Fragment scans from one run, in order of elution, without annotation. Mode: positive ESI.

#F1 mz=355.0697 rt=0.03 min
m/z,intensidade
62.0553,0.03
73.0462,0.09
91.0568,1.00
111.0351,0.03
114.0725,0.10
128.1631,0.03
171.0216,0.04
217.0660,0.03
268.9775,0.34
285.0086,0.90
286.9878,0.22
303.0190,0.48
339.0356,0.06
355.0686,0.89

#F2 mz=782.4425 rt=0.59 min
m/z,intensidade
80.9475,0.24
196.8649,0.24
198.8619,0.26
254.8234,0.58
256.8204,1.00
258.8174,0.37
312.7818,0.13
314.7789,0.34
316.7758,0.19
370.7408,0.09
372.7373,0.29
374.7341,0.25
430.6959,0.11
432.6927,0.13

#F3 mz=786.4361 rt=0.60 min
m/z,intensidade
80.9472,0.30
82.9443,0.15
196.8636,0.19
198.8611,0.42
200.8586,0.25
254.8228,0.31
256.8195,1.00
258.8166,1.00
260.8131,0.24
314.7778,0.19
316.7741,0.36
374.7317,0.37
376.7259,0.27
434.6843,0.16

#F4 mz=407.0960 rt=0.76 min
m/z,intensidade
72.9101,0.05
88.0340,0.05
88.0554,0.07
89.9987,0.05
108.9040,0.05
164.9198,0.08
202.1952,0.08
204.1612,0.06
211.9911,0.07
237.1239,0.06
257.7101,0.05
363.1093,0.06
400.3660,0.06
407.0962,1.00

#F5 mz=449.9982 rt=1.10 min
m/z,intensidade
59.0606,0.19
171.0769,0.03
188.0704,0.05
193.0556,0.02
195.0355,0.02
220.0423,0.05
221.0499,0.58
264.0322,0.08
265.0396,1.00
404.0989,0.03
404.1418,0.02
432.0931,0.02
432.1370,0.06
449.9973,0.24

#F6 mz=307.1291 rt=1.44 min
m/z,intensidade
185.1364,0.01
245.1289,0.01
247.1089,0.01
261.0886,0.02
261.1247,0.02
262.1076,0.01
263.1378,0.01
271.1079,0.01
279.1001,0.01
279.1344,0.01
289.0829,0.03
289.1193,0.15
289.1552,0.01
307.1299,1.00

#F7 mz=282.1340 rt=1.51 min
m/z,intensidade
74.0239,0.01
149.0957,0.03
151.0754,0.04
178.0860,0.04
191.1064,0.04
194.1171,0.03
222.1121,0.02
224.0916,0.08
236.0959,0.02
236.1277,0.21
240.1226,0.04
264.0844,0.04
264.1216,0.04
282.1349,1.00

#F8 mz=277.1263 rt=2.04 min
m/z,intensidade
166.0859,0.01
231.1133,0.03
259.1146,0.55
277.1237,1.00

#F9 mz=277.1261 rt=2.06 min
m/z,intensidade
166.0857,0.02
231.1133,0.05
233.1282,0.02
249.1230,0.01
259.1144,0.54
277.1228,1.00

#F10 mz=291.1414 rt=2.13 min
m/z,intensidade
191.0816,0.10
229.1348,0.13
245.0827,0.08
245.0910,0.12
245.1310,0.17
246.1111,0.13
247.1086,0.12
247.1437,0.27
249.0852,0.09
263.1026,0.14
263.1385,0.14
273.0872,0.61
273.1228,1.00
274.1068,0.09

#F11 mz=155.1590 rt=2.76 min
m/z,intensidade
91.0538,0.16
92.0600,0.27
121.0976,0.74
155.1586,1.00

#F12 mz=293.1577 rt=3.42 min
m/z,intensidade
105.0331,0.04
153.1099,0.02
171.1205,0.85
172.1238,0.06
262.1073,0.02
275.1467,0.05
293.1568,1.00

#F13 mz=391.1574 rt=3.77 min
m/z,intensidade
331.1261,0.01
333.1508,0.10
345.1383,0.01
347.1066,0.01
359.1188,0.01
359.1609,0.01
363.1555,0.01
373.1355,0.02
373.1797,0.02
391.1537,1.00

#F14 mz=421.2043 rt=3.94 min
m/z,intensidade
135.0809,0.32
343.1246,0.33
359.1491,0.56
361.1414,0.34
372.1446,0.33
375.1509,0.60
376.1396,0.56
389.1336,0.44
389.1712,0.40
403.1395,0.87
403.1915,1.00
404.1330,0.61
404.1706,0.83
404.2077,0.35

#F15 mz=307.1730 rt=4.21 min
m/z,intensidade
185.1361,1.00
186.1394,0.08
307.1727,0.70

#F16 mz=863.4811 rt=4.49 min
m/z,intensidade
863.4791,1.00
863.6192,0.04
863.6870,0.04

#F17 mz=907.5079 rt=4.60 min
m/z,intensidade
907.5049,1.00

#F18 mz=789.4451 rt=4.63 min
m/z,intensidade
789.4430,1.00
789.5666,0.03
789.6247,0.03

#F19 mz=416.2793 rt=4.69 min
m/z,intensidade
138.1250,0.03
177.1507,0.04
178.1585,0.03
188.1430,0.03
190.1585,0.18
218.1894,0.04
246.2215,0.02
259.1321,0.03
274.2159,0.38
370.2712,0.03
380.2578,0.09
398.2679,0.79
399.2716,0.05
416.2828,1.00

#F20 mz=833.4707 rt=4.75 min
m/z,intensidade
833.4683,1.00
833.6021,0.03
833.6656,0.04

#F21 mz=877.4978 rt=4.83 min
m/z,intensidade
877.4948,1.00
877.7065,0.04

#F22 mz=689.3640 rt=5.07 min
m/z,intensidade
184.0744,0.02
190.1222,0.21
191.1286,0.01
220.1326,0.11
248.1277,0.19
249.1320,0.01
305.7937,0.01
307.1652,0.02
349.1830,0.01
393.2083,0.01
467.5158,0.01
615.3630,0.18
616.3627,0.03
689.3632,1.00

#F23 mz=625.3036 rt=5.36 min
m/z,intensidade
625.2993,1.00
625.3745,0.16

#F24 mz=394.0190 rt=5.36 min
m/z,intensidade
181.0412,0.92
182.0490,0.10
194.0491,0.66
195.0567,0.12
227.0465,0.15
234.0802,0.64
248.0959,0.52
249.1037,1.00
250.1117,0.19
264.0907,0.18
266.1064,0.24
281.0936,0.11
376.0079,0.54
394.0183,0.92

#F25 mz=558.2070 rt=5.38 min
m/z,intensidade
89.0591,0.02
133.0858,0.03
171.1009,0.15
186.1264,0.02
212.1430,0.04
226.1582,0.08
228.1740,0.07
296.2373,0.02
372.2520,0.04
412.2837,0.05
413.2926,0.03
430.2936,1.00
431.2961,0.02
558.2043,0.68

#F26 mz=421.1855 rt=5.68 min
m/z,intensidade
207.0889,0.07
311.1627,0.06
315.1570,0.07
343.1523,0.08
357.1681,0.11
359.1826,0.06
361.1637,0.07
375.1796,0.07
377.1557,0.07
385.1592,0.06
389.1602,0.07
403.1241,0.06
403.1739,0.14
421.1874,1.00

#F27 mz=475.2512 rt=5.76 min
m/z,intensidade
121.1007,0.01
137.0957,0.01
161.0955,0.01
165.0910,0.01
173.0961,0.01
177.0904,0.01
189.0907,0.01
323.1648,0.01
369.1668,0.01
413.1920,0.01
439.2105,0.01
457.1331,0.01
457.1773,0.02
475.2466,1.00

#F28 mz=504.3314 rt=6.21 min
m/z,intensidade
89.0594,0.10
110.0959,0.68
133.0854,0.05
430.3306,0.14
476.3342,0.06
486.2131,0.02
486.3209,0.51
504.3355,1.00

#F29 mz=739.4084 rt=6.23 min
m/z,intensidade
739.4062,1.00
739.5187,0.03

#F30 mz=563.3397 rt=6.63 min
m/z,intensidade
143.1176,1.00
149.0970,0.59
151.0749,0.58
163.1119,0.84
165.0910,0.91
221.1165,0.61
281.1504,0.73
303.1015,0.97
309.0696,0.60
321.2120,0.60
333.1705,0.59
477.1768,0.77
501.2042,0.77
545.2464,0.59

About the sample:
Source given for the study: environmental samples
Mass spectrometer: LTQ Orbitrap Elite
This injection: material: seawater or river water; method: LC-MS/MS positive mode, LTQ Orbitrap Elite; extract: PPL solid-phase extraction; setting: surf zone; latitude and longitude as deposited: 32.63 N, 117.14 W
Title: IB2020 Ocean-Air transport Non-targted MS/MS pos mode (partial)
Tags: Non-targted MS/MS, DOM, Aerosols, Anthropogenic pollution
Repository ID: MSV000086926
